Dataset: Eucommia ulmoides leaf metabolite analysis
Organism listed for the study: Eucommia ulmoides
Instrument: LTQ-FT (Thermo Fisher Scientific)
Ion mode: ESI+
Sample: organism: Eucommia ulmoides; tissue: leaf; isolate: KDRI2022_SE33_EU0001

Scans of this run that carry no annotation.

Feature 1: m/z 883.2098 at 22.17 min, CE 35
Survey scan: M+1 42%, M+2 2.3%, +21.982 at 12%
Product m/z;rel_int
287.1767;0.12
397.1274;0.25
423.0833;0.29
425.1794;0.11
440.9842;0.30
453.0242;0.19
467.0067;0.10
557.1946;0.14
575.0136;0.40
579.1056;0.13
587.0994;0.16
592.9100;1.00
595.0386;0.30
605.0231;0.19
713.1196;0.15
715.1326;0.11
731.1480;0.17
757.0398;0.11

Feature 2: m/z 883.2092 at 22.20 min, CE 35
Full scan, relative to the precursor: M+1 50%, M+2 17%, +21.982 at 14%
Product m/z;rel_int
275.0992;0.11
287.1513;0.15
397.1257;0.18
409.2220;0.11
423.1356;0.29
425.1729;0.12
441.0311;0.26
449.1787;0.11
453.0494;0.13
557.0745;0.14
575.1054;0.34
579.0323;0.10
587.1182;0.15
592.9788;1.00
594.9855;0.27
605.0519;0.15
713.0666;0.13
730.9455;0.16

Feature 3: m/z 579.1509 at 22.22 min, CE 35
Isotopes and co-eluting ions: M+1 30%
Product m/z;rel_int
247.1027;0.24
259.0685;0.10
271.1633;0.11
275.1524;0.11
283.1402;0.05
287.1458;0.10
289.1173;0.26
291.0786;0.48
301.1394;0.24
303.1760;0.09
367.3104;0.11
409.1159;0.83
411.1946;0.14
421.2328;0.05
427.1010;1.00
435.2884;0.04
439.0331;0.07
561.1155;0.09

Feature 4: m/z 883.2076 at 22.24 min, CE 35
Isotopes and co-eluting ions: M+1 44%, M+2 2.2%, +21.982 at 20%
Product m/z;rel_int
287.0851;0.16
292.2152;0.12
397.1691;0.29
409.1622;0.15
423.1190;0.33
425.0917;0.16
441.1047;0.32
453.0665;0.24
557.0331;0.19
575.0510;0.38
578.9998;0.16
587.1935;0.18
592.3700;0.19
592.9877;1.00
595.0803;0.36
605.0658;0.21
713.1190;0.15
730.9496;0.27

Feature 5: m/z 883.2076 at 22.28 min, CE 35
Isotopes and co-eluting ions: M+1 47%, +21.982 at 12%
Product m/z;rel_int
275.1540;0.10
287.0697;0.12
397.0557;0.24
409.1722;0.10
423.0129;0.30
425.1641;0.12
440.9750;0.26
453.1616;0.15
557.0779;0.16
575.0687;0.33
577.0372;0.11
587.0948;0.12
592.9177;1.00
595.0493;0.35
605.0746;0.13
713.1165;0.13
715.0020;0.12
731.0469;0.21

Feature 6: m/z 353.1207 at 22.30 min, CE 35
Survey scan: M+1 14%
Product m/z;rel_int
185.0674;0.11
191.1557;0.10
203.0515;1.00
245.0511;0.04
293.1670;0.02

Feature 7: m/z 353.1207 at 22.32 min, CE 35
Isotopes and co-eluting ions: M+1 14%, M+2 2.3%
Product m/z;rel_int
185.1037;0.11
191.1290;0.11
203.0807;1.00
245.0703;0.03
293.1368;0.03

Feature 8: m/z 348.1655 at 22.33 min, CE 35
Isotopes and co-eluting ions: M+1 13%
Product m/z;rel_int
136.1105;0.03
150.9525;0.18
169.1102;0.02
185.1089;0.02
203.2206;0.02
204.1113;0.02
217.0392;0.03
273.1631;0.03
286.2289;0.17
294.9208;0.02
302.1951;0.21
312.2614;0.12
312.9789;1.00
330.2306;0.28
330.8889;0.42

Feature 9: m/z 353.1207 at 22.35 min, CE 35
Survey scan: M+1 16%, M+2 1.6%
Product m/z;rel_int
185.1299;0.11
191.1525;0.10
203.0561;1.00
245.1467;0.03

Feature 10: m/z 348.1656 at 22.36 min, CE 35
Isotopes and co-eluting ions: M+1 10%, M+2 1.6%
Product m/z;rel_int
150.9877;0.20
295.1375;0.04
312.2696;0.19
313.0010;1.00
329.9934;0.11
330.8286;0.44

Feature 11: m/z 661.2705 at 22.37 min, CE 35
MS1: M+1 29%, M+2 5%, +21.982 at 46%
Product m/z;rel_int
306.9412;0.28
330.9579;0.22
360.0956;0.32
397.3976;0.55
400.2011;0.26
449.2493;0.41
469.3834;0.20
499.2712;0.34
515.2592;0.26
529.2159;0.30
561.9715;0.94
582.3196;0.21
601.4465;0.37
615.2628;0.23
617.0856;0.29
629.1877;0.27
643.0388;1.00
644.4203;0.67

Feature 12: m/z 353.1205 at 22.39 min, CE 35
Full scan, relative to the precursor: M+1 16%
Product m/z;rel_int
185.0408;0.10
191.0816;0.08
203.0545;1.00
245.1483;0.03

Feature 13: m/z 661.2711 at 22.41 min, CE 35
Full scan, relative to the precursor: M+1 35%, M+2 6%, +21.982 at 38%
Product m/z;rel_int
282.2173;0.21
331.2377;0.24
372.2132;0.22
416.1771;0.24
481.3354;0.20
487.4210;0.21
491.2874;0.26
499.2663;1.00
511.1284;0.27
580.4662;0.26
587.3375;0.26
605.1055;0.29
617.4448;0.61
631.0755;0.35
633.2661;0.20
643.2703;0.81
644.3776;0.23
646.9174;0.29

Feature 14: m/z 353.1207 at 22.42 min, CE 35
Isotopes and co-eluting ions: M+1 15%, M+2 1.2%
Product m/z;rel_int
173.1082;0.02
185.1544;0.09
191.0227;0.10
203.0564;1.00
245.1512;0.03
293.1623;0.03

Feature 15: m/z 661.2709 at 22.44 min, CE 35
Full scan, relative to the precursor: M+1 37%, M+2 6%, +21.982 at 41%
Product m/z;rel_int
283.0527;0.12
320.0945;0.16
337.2092;0.23
354.0975;0.47
405.7647;0.21
415.9455;0.37
434.0696;0.12
447.2901;0.35
451.2986;0.22
455.3944;0.24
469.2824;0.14
481.2628;0.20
497.9933;0.22
499.1323;0.22
534.6852;0.27
599.4064;0.42
617.2057;0.36
643.3890;1.00

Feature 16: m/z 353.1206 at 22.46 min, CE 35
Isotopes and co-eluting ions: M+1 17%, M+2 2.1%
Product m/z;rel_int
185.0984;0.09
191.0198;0.09
203.0706;1.00
245.0636;0.03

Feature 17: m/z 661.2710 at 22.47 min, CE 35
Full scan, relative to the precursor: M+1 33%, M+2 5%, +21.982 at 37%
Product m/z;rel_int
339.0535;0.24
354.2694;0.21
397.4089;0.18
440.3958;0.15
449.2065;0.18
480.2354;0.21
481.5734;0.41
483.3475;0.21
499.3711;0.31
532.2108;0.32
535.3712;0.15
540.9609;0.25
555.2808;0.21
569.4260;0.21
576.5744;0.47
614.9268;0.49
618.5295;0.16
643.2952;1.00

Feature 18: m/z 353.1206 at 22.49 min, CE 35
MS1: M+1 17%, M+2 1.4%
Product m/z;rel_int
173.0230;0.02
184.9763;0.08
191.1411;0.08
203.1438;1.00
245.0125;0.03

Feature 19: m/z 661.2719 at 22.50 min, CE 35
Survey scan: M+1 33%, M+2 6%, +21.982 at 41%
Product m/z;rel_int
234.8746;0.99
318.9800;0.37
325.1533;1.00
340.1702;0.39
359.2604;0.74
366.0342;0.43
421.1563;0.75
460.4194;0.76
481.2633;0.71
486.1799;0.46
491.1424;0.64
499.1581;0.55
563.2272;0.81
580.2919;0.65
604.7482;0.36
615.0016;0.39
633.2388;0.79
643.1127;0.57

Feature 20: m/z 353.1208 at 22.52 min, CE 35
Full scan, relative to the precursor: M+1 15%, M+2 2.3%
Product m/z;rel_int
185.1082;0.09
191.1669;0.11
203.0583;1.00
245.0643;0.02
293.2148;0.02

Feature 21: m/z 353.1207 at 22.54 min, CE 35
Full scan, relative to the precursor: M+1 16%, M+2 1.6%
Product m/z;rel_int
185.0031;0.10
191.1760;0.10
203.0712;1.00
245.0428;0.03
293.1060;0.03

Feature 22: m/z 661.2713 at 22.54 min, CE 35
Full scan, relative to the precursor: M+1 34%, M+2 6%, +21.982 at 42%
Product m/z;rel_int
325.1933;0.41
328.2938;0.19
338.9508;0.23
359.1949;0.16
365.2689;0.26
459.0669;0.15
461.2907;0.19
462.3733;0.17
481.1710;0.33
495.0255;0.27
499.2142;0.77
529.0239;0.27
546.3567;0.21
563.3266;0.68
615.3592;0.20
617.1135;0.73
633.4366;0.32
643.3442;1.00

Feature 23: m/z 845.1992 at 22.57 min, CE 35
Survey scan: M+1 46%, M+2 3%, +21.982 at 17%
Product m/z;rel_int
303.1053;0.56
345.1897;0.04
435.1489;0.03
465.0304;0.34
533.1899;0.03
550.9980;0.15
597.0007;0.02
682.9833;0.05
712.9844;1.00

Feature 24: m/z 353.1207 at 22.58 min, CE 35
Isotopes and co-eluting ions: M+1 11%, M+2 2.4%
Product m/z;rel_int
185.1040;0.10
191.0543;0.13
203.0288;1.00
245.1577;0.03

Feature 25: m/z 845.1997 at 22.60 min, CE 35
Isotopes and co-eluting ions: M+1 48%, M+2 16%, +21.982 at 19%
Product m/z;rel_int
303.0767;0.55
345.0748;0.04
435.1719;0.03
465.0389;0.36
533.1796;0.03
551.0609;0.15
597.0294;0.02
683.0545;0.05
712.9542;1.00

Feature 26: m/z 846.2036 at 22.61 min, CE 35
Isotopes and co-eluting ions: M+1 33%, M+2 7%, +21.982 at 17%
Product m/z;rel_int
303.1183;0.48
304.1151;0.02
345.1521;0.04
435.1440;0.03
465.0925;0.35
533.1258;0.03
551.0233;0.14
597.0411;0.03
683.0097;0.07
712.9739;1.00
714.0571;0.10

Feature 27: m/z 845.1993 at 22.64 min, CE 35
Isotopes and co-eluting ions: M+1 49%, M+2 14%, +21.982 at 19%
Product m/z;rel_int
303.0952;0.54
345.0967;0.04
435.1042;0.03
465.0999;0.34
533.1812;0.03
550.9617;0.15
597.0336;0.03
682.9894;0.05
712.9546;1.00

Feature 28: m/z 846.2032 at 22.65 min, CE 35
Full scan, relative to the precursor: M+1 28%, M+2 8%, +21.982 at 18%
Product m/z;rel_int
303.1104;0.76
304.1353;0.23
345.0128;0.07
346.1651;0.03
435.1210;0.07
436.2603;0.04
447.1777;0.03
465.0530;0.51
466.0701;0.21
551.0149;0.27
552.1106;0.11
596.9534;0.04
683.1008;0.08
684.0898;0.06
712.9780;1.00
713.9769;0.67
771.8911;0.07
828.0443;0.05

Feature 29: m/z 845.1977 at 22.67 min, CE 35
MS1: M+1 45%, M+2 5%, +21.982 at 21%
Product m/z;rel_int
303.1207;0.52
345.1277;0.05
435.1348;0.03
465.1129;0.34
533.1357;0.03
551.0165;0.16
597.0756;0.02
683.0908;0.04
712.9547;1.00

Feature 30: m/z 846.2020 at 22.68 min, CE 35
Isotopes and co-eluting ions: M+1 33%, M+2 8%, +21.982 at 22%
Product m/z;rel_int
303.0970;0.45
345.2423;0.04
435.1350;0.03
465.0649;0.33
533.2456;0.02
550.9751;0.14
597.0779;0.03
683.0190;0.05
712.9625;1.00
714.0380;0.03

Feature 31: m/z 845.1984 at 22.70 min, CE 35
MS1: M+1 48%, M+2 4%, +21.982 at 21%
Product m/z;rel_int
303.0762;0.55
345.1026;0.05
435.0797;0.03
465.0474;0.34
533.1021;0.03
551.0051;0.15
597.0753;0.03
683.1594;0.05
712.9286;1.00

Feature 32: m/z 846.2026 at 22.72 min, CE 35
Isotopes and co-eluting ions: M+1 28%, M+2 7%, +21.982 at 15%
Product m/z;rel_int
303.1154;0.47
304.1034;0.04
345.0968;0.03
435.2061;0.03
465.1066;0.35
466.1111;0.03
533.0603;0.03
551.0082;0.15
597.0214;0.03
683.0458;0.05
712.9755;1.00
713.9987;0.12

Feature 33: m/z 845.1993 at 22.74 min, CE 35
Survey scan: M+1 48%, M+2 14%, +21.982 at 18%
Product m/z;rel_int
303.0905;0.50
345.1612;0.04
435.1744;0.03
465.0843;0.34
533.1011;0.03
551.0733;0.14
596.9576;0.02
683.0063;0.05
712.9887;1.00

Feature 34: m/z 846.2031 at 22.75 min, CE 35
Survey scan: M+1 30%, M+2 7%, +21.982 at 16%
Product m/z;rel_int
303.0852;0.64
304.1935;0.16
345.1979;0.05
417.1713;0.03
435.1348;0.04
465.0252;0.47
466.1089;0.15
533.1158;0.05
551.0166;0.18
552.0696;0.08
597.0477;0.05
682.9902;0.15
684.1461;0.03
712.9695;1.00
713.9833;0.44
715.1962;0.05
771.9280;0.08
827.0516;0.06

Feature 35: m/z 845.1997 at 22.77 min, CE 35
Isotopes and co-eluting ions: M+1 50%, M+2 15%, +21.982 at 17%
Product m/z;rel_int
303.1054;0.52
345.1415;0.05
435.1832;0.03
465.0838;0.35
533.1839;0.04
551.0075;0.16
597.0489;0.03
683.0265;0.05
712.9590;1.00

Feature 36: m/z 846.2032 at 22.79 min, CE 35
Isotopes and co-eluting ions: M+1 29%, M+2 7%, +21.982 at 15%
Product m/z;rel_int
303.0757;0.84
304.1634;0.22
345.1651;0.07
465.0383;0.50
466.1665;0.19
551.0214;0.19
552.1182;0.09
596.9525;0.05
683.1016;0.10
684.1740;0.05
712.9562;1.00
713.9810;0.63
715.2449;0.04
747.2228;0.04
771.8043;0.14
772.5007;0.05
813.5577;0.06
823.6441;0.04

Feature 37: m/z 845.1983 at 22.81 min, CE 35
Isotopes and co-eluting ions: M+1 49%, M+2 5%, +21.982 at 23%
Product m/z;rel_int
303.1040;0.51
345.1871;0.04
435.0958;0.02
465.0205;0.32
533.1343;0.03
551.0847;0.15
597.0543;0.03
619.0536;0.04
683.2100;0.04
712.9731;1.00

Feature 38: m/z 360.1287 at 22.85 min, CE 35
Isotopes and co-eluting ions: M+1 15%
Product m/z;rel_int
163.0623;0.74
181.0511;1.00
197.9767;0.07
208.1791;0.03
324.9946;0.11

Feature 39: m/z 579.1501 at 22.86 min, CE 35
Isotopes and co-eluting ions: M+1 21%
Product m/z;rel_int
247.1060;0.19
259.1528;0.08
271.1915;0.07
275.0826;0.09
283.1984;0.03
287.2074;0.05
289.1149;0.12
291.1044;0.34
301.1127;0.27
303.0901;0.16
409.1749;0.68
411.1885;0.09
421.0888;0.05
427.0981;1.00
435.0980;0.10
439.0332;0.06
453.1375;0.23
561.2003;0.08

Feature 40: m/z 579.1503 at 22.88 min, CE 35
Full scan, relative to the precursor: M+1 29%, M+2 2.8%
Product m/z;rel_int
247.1385;0.22
259.1815;0.11
271.0945;0.07
275.0262;0.07
287.1470;0.06
289.0104;0.12
291.1653;0.40
301.1124;0.25
303.1508;0.13
367.2795;0.03
409.0804;0.59
411.1565;0.11
421.1981;0.04
427.0998;1.00
435.1660;0.08
439.0164;0.08
453.1536;0.25
561.0666;0.11

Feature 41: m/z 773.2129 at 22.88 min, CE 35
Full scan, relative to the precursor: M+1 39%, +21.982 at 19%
Product m/z;rel_int
303.0899;0.45
345.1277;0.03
449.1682;0.10
465.0458;1.00
593.1292;0.02
610.9675;0.35
626.9088;0.46

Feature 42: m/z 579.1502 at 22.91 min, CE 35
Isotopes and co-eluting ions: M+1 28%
Product m/z;rel_int
247.1602;0.24
259.1548;0.10
271.1981;0.07
275.1194;0.07
283.1741;0.04
287.0975;0.04
289.0692;0.14
291.1860;0.39
301.0905;0.27
303.1227;0.12
409.1499;0.61
411.1765;0.10
421.0666;0.04
427.0260;1.00
435.1837;0.11
439.0899;0.07
453.0602;0.25
561.0693;0.10

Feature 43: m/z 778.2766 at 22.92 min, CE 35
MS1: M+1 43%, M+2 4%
Product m/z;rel_int
421.3012;0.23
448.3028;0.19
485.2527;0.53
502.9016;0.18
603.2610;0.30
604.3941;0.32
616.2671;0.27
632.2564;0.35
651.1346;0.33
659.9910;0.26
688.9700;0.37
696.7452;0.26
706.9949;0.29
724.0650;0.27
724.9028;1.00
734.1319;0.21
759.2515;0.32
760.1537;0.88

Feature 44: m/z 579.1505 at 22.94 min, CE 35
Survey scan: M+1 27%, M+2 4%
Product m/z;rel_int
247.1623;0.22
259.1850;0.10
271.1154;0.06
273.1194;0.03
275.0951;0.07
287.1962;0.04
289.1101;0.12
291.0692;0.35
301.1390;0.28
303.0683;0.11
409.1802;0.56
411.1070;0.10
421.1312;0.04
427.0130;1.00
435.1002;0.11
439.0988;0.10
453.0486;0.23
561.1501;0.10

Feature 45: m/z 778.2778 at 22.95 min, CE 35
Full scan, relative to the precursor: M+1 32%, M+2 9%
Product m/z;rel_int
485.1590;0.77
544.9208;0.18
579.8289;0.16
603.3409;0.23
604.2776;0.20
616.0111;0.27
631.2632;0.36
632.1196;0.18
651.1285;0.36
659.9691;0.21
688.6097;0.26
695.9808;0.16
706.6854;0.29
707.2963;0.15
724.1800;0.25
724.9404;1.00
759.7709;0.45
760.5644;0.16

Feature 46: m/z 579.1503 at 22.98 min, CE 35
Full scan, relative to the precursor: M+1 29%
Product m/z;rel_int
247.0762;0.22
259.1465;0.09
271.1280;0.07
275.1388;0.09
283.0922;0.04
287.0826;0.06
289.0367;0.16
291.0989;0.40
301.0413;0.26
303.1678;0.11
409.1497;0.60
411.1985;0.11
421.0115;0.04
427.0561;1.00
435.0793;0.10
439.0479;0.07
453.0742;0.26
561.0897;0.09

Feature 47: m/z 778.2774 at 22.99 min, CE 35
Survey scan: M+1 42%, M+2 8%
Product m/z;rel_int
461.1338;0.15
485.2533;0.77
544.9800;0.28
586.9348;0.18
598.0258;0.14
604.2818;0.16
610.0499;0.13
651.0489;0.24
664.4927;0.17
689.0129;0.28
696.3453;0.22
706.5997;0.51
707.2701;0.15
723.9158;0.23
724.8289;1.00
732.0919;0.14
759.3781;0.19
760.3241;0.43

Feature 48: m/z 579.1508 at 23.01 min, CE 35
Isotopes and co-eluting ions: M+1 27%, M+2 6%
Product m/z;rel_int
247.1504;0.21
259.1472;0.10
271.1898;0.07
273.0634;0.03
275.1122;0.08
283.1641;0.03
287.1727;0.04
289.1381;0.13
291.1077;0.38
301.0465;0.29
303.1831;0.14
409.1525;0.60
411.1570;0.10
427.0441;1.00
435.1215;0.10
439.1466;0.08
453.0450;0.24
561.0677;0.09

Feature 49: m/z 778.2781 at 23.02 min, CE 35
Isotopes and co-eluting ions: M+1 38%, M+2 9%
Product m/z;rel_int
397.1895;0.14
419.1656;0.18
485.1613;0.46
544.8981;0.21
586.6497;0.14
603.4472;0.12
615.0406;0.15
631.1166;0.16
651.1325;0.15
688.9431;0.18
706.8557;0.23
723.9186;0.13
724.9254;1.00
731.2114;0.13
732.1901;0.16
734.2883;0.12
759.1019;0.17
760.2505;0.36

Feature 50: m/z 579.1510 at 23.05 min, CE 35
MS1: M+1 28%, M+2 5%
Product m/z;rel_int
247.1924;0.21
259.0678;0.09
271.1040;0.08
275.1021;0.08
283.1186;0.04
287.1837;0.04
289.0576;0.14
291.1797;0.35
301.0860;0.27
303.0968;0.12
409.1846;0.59
411.1868;0.08
421.1730;0.03
427.0529;1.00
435.2091;0.09
439.0237;0.08
453.0991;0.24
561.1451;0.10

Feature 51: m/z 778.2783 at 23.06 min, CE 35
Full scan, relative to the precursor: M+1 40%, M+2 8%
Product m/z;rel_int
419.1143;0.38
485.2190;0.97
502.8545;0.23
545.0286;0.29
578.5018;0.32
598.4387;0.89
616.1559;0.21
633.5637;0.20
688.9655;0.34
706.5501;0.25
707.1707;0.23
723.8765;0.28
724.8139;1.00
731.3719;0.43
732.2888;0.43
740.8578;0.32
742.1123;0.32
759.5887;0.52

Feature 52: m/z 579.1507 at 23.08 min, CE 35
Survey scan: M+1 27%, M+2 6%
Product m/z;rel_int
247.1864;0.22
259.1286;0.08
271.1147;0.07
275.1085;0.08
287.1180;0.04
289.0688;0.14
291.1484;0.42
301.1652;0.27
303.1039;0.14
333.1548;0.04
409.0780;0.60
411.2019;0.10
421.1122;0.04
427.1194;1.00
435.1913;0.08
439.1205;0.08
453.1268;0.24
561.0474;0.09

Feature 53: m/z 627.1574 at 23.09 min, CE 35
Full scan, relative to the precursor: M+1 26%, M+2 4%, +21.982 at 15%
Product m/z;rel_int
303.1704;0.36
414.2049;0.02
447.0474;0.02
465.0004;1.00
608.2524;0.08
609.2048;0.05

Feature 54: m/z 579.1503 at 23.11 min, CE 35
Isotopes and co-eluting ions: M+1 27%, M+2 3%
Product m/z;rel_int
247.0896;0.19
259.1028;0.08
271.0853;0.06
275.0797;0.08
283.1369;0.03
287.1018;0.04
289.0933;0.12
291.0894;0.37
301.1530;0.26
303.2207;0.12
409.1564;0.58
411.1524;0.10
421.1033;0.04
427.0454;1.00
435.1188;0.08
439.0767;0.09
453.0914;0.20
561.0484;0.09

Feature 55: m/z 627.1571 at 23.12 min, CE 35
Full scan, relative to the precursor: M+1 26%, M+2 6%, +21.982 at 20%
Product m/z;rel_int
303.1009;0.40
414.3003;0.03
447.0986;0.02
465.0469;1.00
608.3035;0.11
609.3019;0.05

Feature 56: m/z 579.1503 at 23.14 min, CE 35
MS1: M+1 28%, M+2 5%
Product m/z;rel_int
247.1731;0.23
259.1287;0.08
271.1375;0.06
275.1506;0.08
283.1338;0.03
287.1774;0.04
289.0291;0.12
291.0966;0.38
301.0612;0.26
303.1702;0.12
409.1410;0.57
411.1281;0.11
421.0331;0.05
427.0500;1.00
435.1213;0.09
439.0647;0.08
453.1351;0.22
561.1307;0.09

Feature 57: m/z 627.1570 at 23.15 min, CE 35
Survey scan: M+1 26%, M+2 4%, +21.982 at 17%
Product m/z;rel_int
303.1874;0.15
381.1528;0.02
382.2107;0.02
395.2534;0.06
396.2596;0.10
413.2799;0.16
414.2815;0.32
415.2839;0.10
416.0698;0.03
430.2474;0.02
451.4005;0.03
465.0095;0.37
478.2278;0.08
545.5222;0.03
594.3160;0.07
608.2844;1.00
609.3497;0.40

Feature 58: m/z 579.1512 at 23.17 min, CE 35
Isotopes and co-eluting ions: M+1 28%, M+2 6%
Product m/z;rel_int
247.0785;0.23
259.0915;0.08
271.1247;0.06
275.0300;0.07
283.0654;0.03
287.0499;0.04
289.1309;0.14
291.1766;0.38
301.1373;0.28
303.1230;0.12
409.0817;0.57
411.1205;0.10
421.1334;0.05
427.0748;1.00
435.0820;0.09
439.1474;0.08
453.1548;0.23
561.0762;0.10

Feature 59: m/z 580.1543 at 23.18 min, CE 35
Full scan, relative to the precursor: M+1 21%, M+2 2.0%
Product m/z;rel_int
247.0988;0.28
248.1332;0.14
259.1405;0.09
289.1109;0.12
291.1260;0.35
292.1836;0.23
301.0667;0.28
302.1253;0.21
303.1420;0.12
409.0829;0.45
410.1110;0.59
412.1456;0.10
427.0564;0.77
428.0677;1.00
436.1518;0.12
453.0526;0.17
454.1166;0.25
562.1656;0.13

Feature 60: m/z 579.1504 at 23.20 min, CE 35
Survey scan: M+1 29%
Product m/z;rel_int
247.1673;0.20
259.1735;0.08
271.1216;0.07
275.0475;0.07
283.1929;0.03
287.1414;0.04
289.1239;0.13
291.1464;0.39
301.0820;0.24
303.1697;0.13
409.0914;0.57
411.2198;0.09
421.0649;0.04
427.0136;1.00
435.2010;0.10
439.0876;0.06
453.0505;0.23
561.0401;0.09

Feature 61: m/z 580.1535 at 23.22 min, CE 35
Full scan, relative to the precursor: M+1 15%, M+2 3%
Product m/z;rel_int
247.0631;0.18
248.1948;0.13
290.1772;0.11
291.1456;0.30
292.1975;0.23
301.0545;0.23
302.1090;0.19
303.1404;0.09
304.1793;0.09
409.0937;0.29
410.1472;0.57
412.2255;0.09
427.0483;0.47
428.0141;1.00
436.2483;0.09
452.9454;0.10
454.0897;0.25
562.0942;0.14

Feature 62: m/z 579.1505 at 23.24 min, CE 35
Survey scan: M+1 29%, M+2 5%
Product m/z;rel_int
247.2128;0.19
259.1935;0.10
271.1134;0.07
273.0676;0.03
275.1215;0.08
287.1548;0.04
289.0625;0.13
291.1089;0.39
301.1270;0.28
303.1815;0.12
409.1049;0.57
411.1698;0.09
421.0673;0.05
427.0177;1.00
435.2125;0.09
439.0400;0.08
453.0292;0.24
561.0248;0.09

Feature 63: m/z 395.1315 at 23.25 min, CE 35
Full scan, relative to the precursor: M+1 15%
Product m/z;rel_int
185.1302;0.63
232.1509;0.18
233.0589;1.00
335.1778;0.04
364.1259;0.96
365.2079;0.58

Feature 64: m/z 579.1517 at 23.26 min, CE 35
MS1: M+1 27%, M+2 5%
Product m/z;rel_int
247.2180;0.20
259.1735;0.08
271.1094;0.06
275.0812;0.08
283.0935;0.03
287.1695;0.05
289.1269;0.13
291.0790;0.38
301.1146;0.25
303.1024;0.12
409.0929;0.57
411.2068;0.09
421.1484;0.04
427.0319;1.00
435.1825;0.07
439.0952;0.06
453.1048;0.21
561.0466;0.09

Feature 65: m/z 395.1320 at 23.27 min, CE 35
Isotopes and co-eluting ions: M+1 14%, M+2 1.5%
Product m/z;rel_int
185.0513;0.54
232.1439;0.17
233.0675;1.00
335.1449;0.03
364.0812;0.85
365.2034;0.50

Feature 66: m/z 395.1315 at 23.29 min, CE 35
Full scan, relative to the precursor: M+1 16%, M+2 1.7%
Product m/z;rel_int
185.1467;0.59
232.0590;0.13
233.0789;1.00
334.2483;0.03
335.1660;0.05
364.1025;0.97
365.1383;0.61

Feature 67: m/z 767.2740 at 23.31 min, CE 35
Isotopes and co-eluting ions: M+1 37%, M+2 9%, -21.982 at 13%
Product m/z;rel_int
395.1442;1.00

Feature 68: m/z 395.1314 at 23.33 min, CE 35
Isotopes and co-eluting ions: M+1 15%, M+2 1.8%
Product m/z;rel_int
185.0331;0.61
232.0712;0.17
233.0554;1.00
334.0902;0.03
364.1024;0.90
365.2157;0.52

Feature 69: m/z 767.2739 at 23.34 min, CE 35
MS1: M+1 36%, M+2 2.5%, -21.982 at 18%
Product m/z;rel_int
395.1340;1.00

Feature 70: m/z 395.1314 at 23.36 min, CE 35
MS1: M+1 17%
Product m/z;rel_int
185.0553;0.56
232.1508;0.14
233.0608;1.00
334.1344;0.04
335.2017;0.03
364.0935;0.94
365.2284;0.62
380.1749;0.03

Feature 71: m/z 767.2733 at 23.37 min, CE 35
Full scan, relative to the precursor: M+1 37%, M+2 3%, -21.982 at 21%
Product m/z;rel_int
395.1566;1.00

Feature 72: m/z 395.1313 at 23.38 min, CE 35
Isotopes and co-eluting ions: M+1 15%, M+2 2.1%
Product m/z;rel_int
185.0900;0.59
232.0867;0.11
233.0752;1.00
334.0782;0.02
335.2341;0.04
364.1263;0.96
365.1492;0.55
380.2025;0.02

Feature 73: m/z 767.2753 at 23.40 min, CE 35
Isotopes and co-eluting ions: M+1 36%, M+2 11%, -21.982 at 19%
Product m/z;rel_int
395.1329;1.00

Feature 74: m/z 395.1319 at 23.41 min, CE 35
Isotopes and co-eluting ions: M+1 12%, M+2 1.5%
Product m/z;rel_int
185.1292;0.55
232.0654;0.15
233.0368;1.00
335.1485;0.03
364.1383;0.95
365.2245;0.56
